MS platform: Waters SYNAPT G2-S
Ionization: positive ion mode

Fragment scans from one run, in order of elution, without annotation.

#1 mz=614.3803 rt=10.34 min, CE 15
122.9225 (55)
142.8568 (46)
214.1519 (70)
274.8797 (51)
296.0383 (39)
303.7639 (42)
339.7921 (68)
346.2692 (58)
389.9590 (42)
391.0876 (41)
421.0742 (47)
461.7543 (58)
463.8881 (40)
523.3574 (49)
584.3682 (49)
588.3990 (49)
614.3777 (999)
614.3875 (463)

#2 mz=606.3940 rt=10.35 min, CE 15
136.9859 (17)
234.8945 (11)
252.8776 (10)
262.3198 (10)
339.4222 (11)
344.8075 (12)
352.7231 (23)
440.1406 (12)
447.8870 (16)
449.2937 (12)
452.0868 (12)
524.1783 (17)
541.8782 (10)
546.2979 (12)
567.2345 (13)
582.5197 (11)
594.6823 (11)
606.3932 (999)

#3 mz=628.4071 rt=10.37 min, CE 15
112.8971 (148)
136.9603 (183)
190.9072 (324)
201.8669 (134)
207.0016 (134)
287.6953 (246)
299.0240 (155)
362.8343 (155)
375.1672 (246)
432.7670 (211)
434.7924 (134)
487.4734 (289)
496.0832 (176)
544.1970 (197)
584.4379 (352)
584.8804 (999)
597.8804 (169)
628.3983 (878)

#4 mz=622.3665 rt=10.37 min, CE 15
158.0294 (324)
179.8752 (520)
184.7742 (295)
266.8353 (408)
276.8763 (310)
294.9811 (380)
388.9863 (324)
390.6996 (464)
408.4117 (295)
456.9263 (338)
473.2723 (352)
516.4703 (366)
526.4868 (324)
527.9071 (366)
540.3679 (535)
560.9812 (394)
561.5284 (999)
584.3898 (310)

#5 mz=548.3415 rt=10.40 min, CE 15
111.9057 (263)
221.8181 (532)
248.0309 (289)
274.9173 (302)
286.7394 (414)
299.3683 (263)
363.1352 (270)
377.2627 (421)
383.1605 (296)
392.7213 (309)
399.3022 (270)
444.5294 (322)
449.9842 (368)
506.9098 (263)
518.3347 (263)
525.9374 (348)
532.9377 (375)
548.3439 (999)

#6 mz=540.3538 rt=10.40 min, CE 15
104.1010 (53)
122.9228 (47)
151.0625 (91)
178.1679 (57)
222.9135 (47)
258.0919 (73)
299.1638 (75)
313.1485 (85)
337.3753 (73)
350.0449 (99)
416.6679 (55)
453.0865 (49)
476.9685 (75)
481.3150 (79)
485.3773 (61)
511.7075 (71)
529.0218 (63)
540.3559 (999)

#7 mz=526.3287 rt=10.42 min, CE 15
105.0344 (564)
126.9769 (387)
145.9028 (451)
158.9668 (290)
173.1532 (322)
179.0281 (226)
184.8882 (951)
216.9985 (306)
256.9818 (258)
401.1508 (242)
495.7136 (387)
495.8375 (258)
496.5167 (274)
501.9266 (999)
513.6904 (226)
526.3263 (242)

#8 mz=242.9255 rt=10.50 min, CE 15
106.0667 (155)
116.9598 (155)
124.0803 (153)
124.0855 (999)
129.0640 (252)
131.0731 (212)
132.0803 (138)
133.0775 (160)
145.0724 (144)
148.0888 (171)
156.0844 (374)
166.0679 (122)
171.0788 (326)
186.1017 (301)
189.1131 (114)
199.1219 (277)
227.0982 (220)

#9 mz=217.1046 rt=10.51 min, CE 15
107.0598 (340)
121.0746 (269)
128.0629 (681)
135.0957 (999)
143.0714 (896)
150.1320 (735)
175.0087 (358)
177.0437 (287)
178.1317 (591)
191.0914 (251)
201.0466 (394)
217.1044 (430)

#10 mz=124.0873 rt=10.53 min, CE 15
106.0154 (562)
106.0889 (416)
107.0577 (666)
107.0622 (375)
109.9953 (666)
110.0245 (937)
120.8562 (624)
124.0900 (999)

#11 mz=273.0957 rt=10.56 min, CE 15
107.0850 (488)
148.0724 (558)
172.0871 (325)
172.1113 (534)
172.9871 (349)
180.0794 (418)
183.0375 (999)
188.1495 (372)
196.1147 (883)
198.1019 (511)
215.1349 (651)
216.1080 (372)
222.2712 (417)
238.1071 (372)
260.1147 (349)
263.9262 (395)

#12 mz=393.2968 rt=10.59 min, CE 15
108.9180 (77)
110.1501 (101)
149.8154 (108)
151.8581 (103)
157.1313 (77)
219.0504 (142)
223.8561 (113)
237.7796 (115)
238.0757 (122)
258.3254 (72)
291.8790 (77)
307.1672 (89)
319.2809 (122)
326.2103 (79)
327.9770 (96)
379.0587 (146)
386.9867 (122)
393.2962 (999)

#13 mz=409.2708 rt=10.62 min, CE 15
114.0655 (703)
122.9241 (814)
148.0348 (925)
202.8363 (925)
255.0281 (962)
273.0529 (888)
290.0702 (851)
300.7271 (666)
311.7516 (999)
335.1177 (555)
341.0882 (703)
344.1366 (962)
369.1518 (851)
371.1646 (777)
384.4478 (703)

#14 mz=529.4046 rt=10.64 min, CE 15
122.9241 (519)
128.9549 (285)
134.0219 (272)
174.9385 (999)
184.8886 (298)
186.9091 (208)
204.0085 (272)
211.9667 (362)
262.0789 (195)
393.0818 (195)
472.2302 (311)
529.4002 (604)
529.4113 (565)

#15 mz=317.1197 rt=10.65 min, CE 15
135.9265 (148)
174.1123 (250)
230.1136 (299)
235.1456 (330)
262.1585 (210)
317.1194 (999)

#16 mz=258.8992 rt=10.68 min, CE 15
123.0914 (832)
125.0682 (441)
135.0309 (740)
144.0789 (351)
147.0990 (278)
157.1029 (870)
161.0936 (481)
172.0671 (999)
178.0989 (333)
180.0809 (366)
187.1138 (422)
219.1409 (518)
225.8796 (500)
233.7973 (389)
240.1468 (368)
252.7791 (444)

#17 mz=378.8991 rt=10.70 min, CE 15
131.0689 (707)
138.0571 (755)
149.9425 (634)
187.9188 (438)
222.8947 (536)
230.8203 (366)
246.1104 (634)
307.1584 (512)
315.1568 (512)
319.1848 (999)
332.1562 (390)
341.2655 (512)
350.2435 (390)

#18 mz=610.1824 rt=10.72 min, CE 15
147.0652 (177)
149.0452 (71)
221.0853 (306)
222.0849 (175)
266.9991 (725)
267.9992 (124)
268.9973 (90)
281.0511 (443)
282.0468 (62)
326.9662 (76)
355.0701 (999)
356.0703 (314)
357.0660 (212)
358.0665 (94)
400.9827 (162)
401.9817 (98)
489.0572 (65)
500.6632 (62)

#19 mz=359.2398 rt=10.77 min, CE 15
106.0650 (69)
118.0379 (36)
139.9149 (34)
164.1460 (41)
219.0856 (28)
241.2117 (49)
255.1548 (36)
289.0036 (47)
299.2091 (51)
313.2056 (49)
326.9679 (36)
333.1508 (38)
343.4224 (100)
349.6620 (38)
356.3387 (45)
359.2425 (999)

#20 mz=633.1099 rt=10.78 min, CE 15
124.9212 (66)
124.9264 (66)
158.9626 (55)
195.0565 (80)
218.8338 (55)
226.9516 (166)
265.1474 (80)
300.8143 (55)
301.9298 (59)
308.8867 (76)
351.1838 (104)
361.7478 (66)
367.7973 (93)
411.1873 (125)
586.2472 (80)
595.4657 (93)
619.2984 (114)
633.1121 (999)

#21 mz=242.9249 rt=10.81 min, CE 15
119.0896 (404)
122.0750 (474)
124.0882 (999)
130.0667 (356)
135.0935 (339)
157.0500 (406)
158.0964 (474)
164.1406 (440)
170.0903 (337)
173.1108 (457)
174.1094 (339)
192.8402 (779)
198.1019 (423)
200.1149 (372)
216.0784 (337)
226.1393 (390)
229.0531 (372)
229.1757 (356)

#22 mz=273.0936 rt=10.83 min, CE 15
154.0576 (500)
166.9355 (375)
171.9803 (395)
180.0427 (437)
211.1040 (999)
249.1318 (291)
256.0385 (791)
256.1107 (437)

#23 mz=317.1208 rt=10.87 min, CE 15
104.1047 (163)
137.0665 (154)
165.9532 (163)
178.0881 (129)
180.9070 (266)
212.1984 (300)
219.9962 (394)
220.1160 (180)
220.9426 (197)
222.1669 (137)
271.2178 (343)
290.7213 (129)
294.6936 (189)
305.1467 (163)
305.9388 (283)
317.1161 (999)

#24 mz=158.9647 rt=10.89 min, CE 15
121.0745 (999)
147.0761 (699)

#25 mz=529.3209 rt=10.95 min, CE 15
122.9246 (999)
134.0204 (272)
135.1174 (467)
170.9472 (311)
226.0366 (285)
237.8302 (272)
243.9062 (597)
296.0961 (337)
311.8248 (376)
317.9775 (623)
392.8321 (285)
421.2276 (571)
455.0468 (467)
455.9431 (285)
467.4718 (363)
506.5553 (363)
519.2862 (285)
523.9640 (519)

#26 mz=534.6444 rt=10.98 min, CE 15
106.9511 (659)
149.0454 (999)
169.1342 (585)
179.0278 (659)
194.9464 (683)
223.0892 (488)
299.1648 (488)
352.7493 (561)
359.0330 (488)
369.7472 (634)
388.2543 (537)
399.0955 (829)
433.3764 (585)
454.1591 (415)
466.2411 (415)
498.0606 (537)
500.3521 (415)
528.3144 (756)

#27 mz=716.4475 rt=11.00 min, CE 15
106.9515 (126)
237.1051 (94)
250.8648 (88)
253.1491 (84)
369.0089 (71)
371.0762 (71)
421.3629 (79)
425.4370 (88)
459.4686 (113)
498.0082 (71)
502.0742 (107)
555.3043 (86)
572.3679 (75)
586.6855 (171)
624.4944 (98)
654.7670 (73)
686.4526 (71)
716.4515 (999)

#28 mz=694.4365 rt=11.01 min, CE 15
306.1215 (24)
313.1189 (27)
362.8249 (25)
383.8695 (25)
431.4267 (24)
440.0101 (24)
449.5062 (40)
454.2681 (26)
472.4497 (24)
553.6068 (31)
561.5169 (27)
581.8834 (38)
586.3292 (49)
590.3792 (29)
622.3550 (26)
642.4647 (27)
649.0070 (42)
694.4359 (999)

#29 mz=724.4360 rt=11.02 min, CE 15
190.9130 (605)
235.0298 (408)
243.9286 (535)
260.7605 (380)
413.2640 (394)
436.8502 (380)
438.8580 (366)
474.7002 (324)
530.0641 (352)
539.3423 (647)
546.9014 (549)
589.1109 (394)
628.9644 (366)
634.8861 (605)
650.8460 (338)
652.2690 (436)
658.9028 (999)
686.4396 (366)

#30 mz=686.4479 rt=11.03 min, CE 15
122.9257 (95)
124.9225 (150)
128.0737 (145)
158.9661 (89)
192.0162 (95)
223.0960 (128)
226.9243 (95)
327.0082 (100)
327.8365 (122)
327.9930 (145)
341.0234 (111)
362.1214 (100)
394.8750 (117)
417.1517 (117)
532.2499 (128)
613.5593 (100)
681.0174 (256)
686.4479 (999)

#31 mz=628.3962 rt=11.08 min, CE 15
122.9266 (286)
210.0903 (223)
225.1092 (139)
270.8746 (174)
283.2595 (139)
304.8649 (118)
322.9205 (125)
365.0969 (174)
451.3532 (153)
453.8130 (132)
458.4459 (202)
459.2761 (111)
517.2559 (153)
544.3815 (111)
578.4584 (132)
598.3929 (279)
628.3931 (793)
628.4042 (999)

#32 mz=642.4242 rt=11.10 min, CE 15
117.0952 (423)
222.0045 (750)
227.2030 (769)
256.0697 (365)
257.1753 (691)
274.8001 (326)
300.2898 (557)
350.2637 (577)
353.1869 (999)
364.8262 (365)
368.1301 (365)
382.8899 (365)
576.3777 (615)
577.3561 (864)
577.4815 (480)
601.7855 (691)
605.7301 (365)
642.4230 (691)

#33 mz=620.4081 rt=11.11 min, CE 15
190.9181 (422)
212.9925 (555)
231.1242 (311)
242.0370 (688)
349.2166 (511)
360.7024 (311)
400.8226 (555)
424.8781 (489)
446.2696 (422)
577.8870 (577)
620.4086 (999)

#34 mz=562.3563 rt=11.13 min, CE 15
104.8860 (690)
122.9001 (556)
141.0632 (463)
151.8777 (515)
152.9309 (556)
158.9671 (700)
190.1049 (402)
201.8189 (494)
259.0005 (515)
285.2437 (443)
336.9407 (484)
361.1594 (422)
426.9550 (463)
471.7865 (463)
509.8118 (463)
532.3584 (679)
552.1833 (989)
562.3587 (999)

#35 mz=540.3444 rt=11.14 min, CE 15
154.9653 (450)
196.0188 (416)
214.1639 (516)
217.7651 (483)
219.0894 (514)
263.0238 (416)
273.0565 (500)
299.1110 (616)
320.9146 (583)
330.7100 (616)
359.3318 (450)
393.2027 (999)
483.8635 (483)
487.3258 (433)
487.5529 (466)
510.3497 (616)
535.5898 (666)
540.3410 (849)

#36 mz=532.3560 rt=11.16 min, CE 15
105.9090 (57)
106.9523 (88)
185.8896 (54)
191.9769 (71)
231.9713 (60)
262.7285 (43)
281.0556 (114)
287.0302 (60)
351.8666 (43)
359.7625 (80)
379.8080 (80)
412.8629 (54)
418.1376 (88)
425.3511 (66)
453.2081 (185)
457.2679 (83)
489.7797 (120)
532.3577 (999)

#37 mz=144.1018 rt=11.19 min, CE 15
103.9555 (383)
104.9591 (420)
105.9552 (235)
113.1528 (271)
114.9060 (247)
120.1007 (256)
121.0630 (283)
136.0818 (346)
136.9296 (232)
140.9613 (321)
141.0131 (420)
141.0521 (346)
141.1287 (198)
141.9908 (259)
142.0656 (235)
144.1039 (999)

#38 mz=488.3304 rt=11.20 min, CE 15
108.9812 (144)
184.8895 (88)
226.9242 (228)
226.9508 (156)
268.1736 (92)
298.1551 (96)
304.2473 (92)
312.8018 (136)
365.3431 (88)
371.8976 (80)
374.8724 (196)
376.9012 (84)
384.8301 (180)
406.4373 (92)
421.1115 (84)
476.0875 (112)
481.2183 (108)
488.3295 (999)

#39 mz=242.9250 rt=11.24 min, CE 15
107.9651 (419)
120.0695 (397)
120.0813 (947)
124.0857 (999)
124.0895 (499)
128.0630 (352)
146.0718 (461)
147.0721 (682)
148.1053 (947)
149.0706 (352)
158.0981 (419)
161.9024 (595)
174.0753 (397)
186.1326 (617)
191.1141 (573)
200.0970 (925)
203.1033 (485)
229.1087 (727)

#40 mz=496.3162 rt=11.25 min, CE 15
158.0312 (389)
200.8645 (464)
216.8340 (611)
217.7618 (999)
221.0182 (555)
226.9484 (550)
227.0274 (416)
311.2949 (943)
323.2976 (389)
343.0302 (500)
362.7627 (416)
364.1870 (777)
373.1165 (500)

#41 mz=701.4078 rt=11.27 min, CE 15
158.0437 (46)
217.2776 (46)
230.1240 (49)
262.0412 (41)
297.2073 (33)
297.9101 (109)
313.9921 (34)
320.7268 (56)
331.6787 (49)
403.2562 (36)
404.4263 (49)
416.2154 (35)
459.3453 (43)
628.4951 (41)
633.6922 (36)
641.6118 (53)
698.6915 (42)
701.4097 (999)

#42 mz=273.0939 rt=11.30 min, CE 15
118.0615 (478)
143.0618 (999)
157.1035 (366)
160.1144 (390)
189.1008 (999)
191.1579 (779)
201.1033 (828)
202.1216 (366)
220.9460 (463)
226.1588 (439)

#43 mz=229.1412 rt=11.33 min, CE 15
120.0794 (500)
134.0388 (500)
162.1018 (699)
171.0885 (999)
178.1241 (600)
183.0967 (733)
202.1583 (866)
213.1102 (800)
215.0875 (899)
225.9173 (999)

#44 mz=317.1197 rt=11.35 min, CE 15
134.0802 (256)
208.2395 (111)
213.1152 (111)
218.8952 (124)
220.1639 (111)
240.2381 (152)
277.1163 (180)
317.1187 (999)

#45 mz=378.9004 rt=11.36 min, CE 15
106.9537 (999)
149.1333 (663)
195.0017 (899)
202.1613 (861)
226.9044 (500)
247.8225 (799)
249.1403 (466)
278.1314 (733)
312.1779 (500)
315.6637 (733)
339.1517 (599)
360.2437 (766)
363.2575 (999)

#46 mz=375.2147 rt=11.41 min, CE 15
106.9787 (677)
150.0838 (599)
175.1520 (380)
215.1060 (539)
218.1287 (420)
240.0047 (739)
251.1522 (380)
268.1599 (420)
277.1411 (380)
287.1041 (999)
293.3185 (440)
318.2386 (699)
321.7568 (460)
334.6882 (380)
341.6535 (460)
345.8138 (659)
364.2487 (400)
364.7997 (699)

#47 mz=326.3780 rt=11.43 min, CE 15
115.0742 (113)
163.1131 (76)
165.0834 (167)
165.1136 (76)
175.9780 (92)
224.1233 (200)
230.1651 (97)
243.8839 (124)
256.1633 (81)
259.1974 (108)
289.1559 (205)
303.8031 (97)
326.3785 (999)

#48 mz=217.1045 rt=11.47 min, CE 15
134.0727 (653)
137.0909 (577)
139.9356 (384)
143.0501 (269)
143.0716 (307)
145.0831 (339)
150.1215 (519)
155.0168 (365)
176.0621 (307)
178.1067 (672)
187.8003 (788)
197.7698 (461)
202.0753 (423)
214.1332 (288)
217.1012 (999)

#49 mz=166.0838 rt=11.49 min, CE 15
106.0652 (749)
107.0618 (749)
118.0553 (968)
122.0742 (468)
124.0900 (812)
128.0649 (749)
135.0793 (500)
137.0729 (593)
150.0222 (437)
152.0634 (999)
161.1487 (531)

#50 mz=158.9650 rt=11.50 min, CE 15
108.0787 (739)
115.0554 (681)
123.0802 (651)
144.0778 (999)

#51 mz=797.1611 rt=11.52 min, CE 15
134.1267 (410)
344.2940 (385)
350.8810 (377)
373.8179 (393)
398.8127 (573)
432.0508 (377)
510.9952 (312)
568.5914 (328)
569.9590 (319)
602.7385 (328)
604.2617 (377)
660.3122 (319)
721.6152 (393)
741.8754 (336)
748.3712 (319)
761.5349 (328)
768.7914 (369)
797.1564 (999)

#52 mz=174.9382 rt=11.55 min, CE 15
109.0650 (315)
117.0591 (315)
118.0663 (401)
121.0779 (719)
123.0546 (333)
130.0762 (263)
134.0676 (421)
135.0147 (298)
135.0912 (999)
136.0202 (263)
138.0918 (403)
143.0630 (386)
152.0595 (438)
159.0812 (350)
162.0895 (403)
163.0336 (263)
164.0411 (701)

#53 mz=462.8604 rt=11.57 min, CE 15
106.9514 (262)
108.9489 (325)
122.9243 (999)
124.9264 (624)
135.0792 (175)
173.0790 (325)
239.0812 (325)
285.3557 (300)
288.2276 (350)
341.1202 (325)
348.1317 (237)
352.1732 (212)

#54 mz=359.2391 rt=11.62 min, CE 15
174.8419 (80)
180.9041 (76)
185.0330 (102)
187.0391 (89)
219.1251 (71)
232.1064 (116)
232.2005 (89)
232.8070 (116)
317.6659 (178)
320.3240 (80)
320.6643 (80)
330.3245 (182)
344.2352 (102)
346.8233 (187)
359.2405 (999)

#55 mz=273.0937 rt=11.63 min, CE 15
150.0877 (999)
173.0476 (540)
176.1056 (756)
181.0893 (756)
202.1247 (567)
218.0748 (621)
232.1804 (945)
273.0949 (973)

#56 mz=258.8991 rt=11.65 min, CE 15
110.1464 (999)
122.0866 (603)
145.0883 (500)
149.1894 (541)
170.0674 (541)
179.9902 (624)
182.0602 (666)
193.7915 (603)
200.1034 (791)
200.9342 (541)
205.9838 (645)
210.8767 (999)
217.0459 (500)
223.1485 (895)
232.8236 (583)
243.7299 (520)
245.0019 (541)
256.8365 (583)

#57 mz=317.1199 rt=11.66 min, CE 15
106.0675 (192)
150.1037 (192)
150.9376 (128)
158.9930 (184)
179.1535 (152)
254.2744 (280)
256.1518 (136)
271.1045 (128)
275.1298 (144)
276.2984 (256)
314.3391 (152)
317.1234 (999)

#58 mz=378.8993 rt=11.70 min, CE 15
163.0754 (785)
192.2137 (678)
221.0778 (999)
257.1568 (607)
340.9630 (821)

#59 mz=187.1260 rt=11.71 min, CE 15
115.0602 (619)
120.0815 (424)
132.0691 (707)
145.0772 (999)
145.0885 (389)
147.0960 (460)
148.0950 (424)
161.1082 (354)
173.0830 (796)
173.0935 (796)
173.1033 (442)

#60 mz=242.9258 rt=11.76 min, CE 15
102.9828 (527)
108.0437 (836)
120.0814 (400)
124.0868 (999)
143.0740 (345)
145.9768 (358)
148.0758 (358)
148.0869 (490)
157.0868 (363)
160.0907 (490)
176.1154 (581)
188.1078 (509)
198.1008 (272)
226.1783 (272)

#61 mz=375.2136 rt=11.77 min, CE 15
107.0272 (410)
183.0849 (319)
184.1154 (729)
184.8897 (752)
202.1342 (387)
218.1249 (410)
250.1559 (775)
252.1298 (706)
305.1399 (365)
375.2146 (999)

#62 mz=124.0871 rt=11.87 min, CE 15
104.9501 (92)
108.9018 (142)
109.8881 (179)
110.0407 (90)
110.0616 (210)
111.9840 (160)
124.0889 (999)

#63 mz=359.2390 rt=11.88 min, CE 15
106.0650 (59)
131.9100 (113)
134.9801 (62)
147.1104 (51)
177.0987 (62)
186.9179 (40)
195.1139 (79)
213.0895 (51)
236.8417 (57)
248.8019 (54)
251.8798 (57)
259.1004 (56)
262.1327 (65)
315.1384 (40)
320.1608 (42)
349.2306 (170)
359.2398 (999)

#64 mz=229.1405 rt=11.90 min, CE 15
108.0826 (545)
114.0916 (999)
120.0622 (430)
142.0739 (486)
147.0688 (430)
163.0948 (516)
174.1277 (430)
177.1431 (918)
185.1056 (401)
188.0547 (545)
199.0965 (566)
215.1667 (430)

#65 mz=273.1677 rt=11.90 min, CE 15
117.0696 (589)
145.0749 (819)
148.0872 (435)
152.1078 (563)
180.0793 (512)
190.0961 (973)
196.1102 (563)
196.1180 (410)
214.1613 (384)
216.1385 (999)
255.1048 (384)
256.1211 (589)
273.1649 (820)
273.1717 (486)

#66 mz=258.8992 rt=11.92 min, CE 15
117.0330 (749)
129.0689 (813)
131.1055 (563)
131.1629 (590)
147.0926 (613)
149.0128 (818)
150.0910 (545)
159.0540 (568)
161.2011 (999)
188.1165 (568)
194.2169 (749)
203.2129 (818)
213.9950 (590)
221.2744 (885)
233.1770 (590)
239.9638 (545)
245.2401 (679)
249.0133 (885)

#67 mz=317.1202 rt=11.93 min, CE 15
114.9260 (384)
145.0930 (288)
176.1861 (288)
217.2550 (307)
219.1610 (288)
247.7261 (423)
252.0393 (999)
260.9808 (404)
267.2371 (365)
271.1129 (365)
272.9595 (404)
275.6937 (845)
280.2322 (365)
281.9357 (346)
286.9190 (346)
298.8183 (288)
317.1181 (378)

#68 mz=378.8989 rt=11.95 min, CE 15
107.0584 (535)
171.0677 (928)
183.1148 (535)
235.1275 (678)
242.8513 (999)
255.1521 (678)
285.1336 (785)
297.2101 (535)
350.2116 (500)

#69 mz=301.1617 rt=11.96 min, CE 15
108.0800 (655)
132.0806 (999)
135.1021 (908)
148.0914 (666)
164.0853 (454)
169.0770 (696)
174.0984 (454)
174.9530 (424)
196.0935 (545)
242.1285 (545)
255.1566 (454)
301.1653 (454)

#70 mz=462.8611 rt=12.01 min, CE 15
122.9258 (770)
151.1320 (999)
174.9444 (366)
216.9061 (211)
259.0265 (211)
320.0541 (267)
328.0681 (464)
396.9795 (295)
400.6898 (380)

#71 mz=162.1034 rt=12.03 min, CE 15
105.0586 (526)
107.0734 (605)
110.0807 (473)
122.0817 (815)
123.0459 (841)
124.0877 (413)
131.0729 (552)
133.0724 (683)
135.1045 (789)
142.0526 (421)
144.0560 (552)
148.0841 (500)
150.0229 (999)
162.1057 (552)

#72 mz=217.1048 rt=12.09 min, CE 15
107.0630 (390)
133.0749 (406)
149.0693 (388)
149.0822 (322)
159.0894 (304)
160.0778 (338)
160.0875 (271)
161.1052 (999)
173.1078 (356)
176.1126 (970)
176.1198 (198)
178.1313 (457)

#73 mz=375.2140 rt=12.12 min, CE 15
107.0342 (379)
116.0155 (448)
127.8900 (390)
130.9379 (390)
139.9383 (390)
169.1851 (678)
180.1498 (643)
197.8180 (425)
235.1963 (528)
241.0948 (539)
274.0210 (379)
293.7039 (390)
305.0969 (999)
343.6788 (700)
363.7201 (413)
368.2440 (436)
369.3520 (379)
375.2177 (436)

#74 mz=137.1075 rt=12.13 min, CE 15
104.0512 (999)
108.8493 (570)
123.0575 (907)
137.1086 (642)
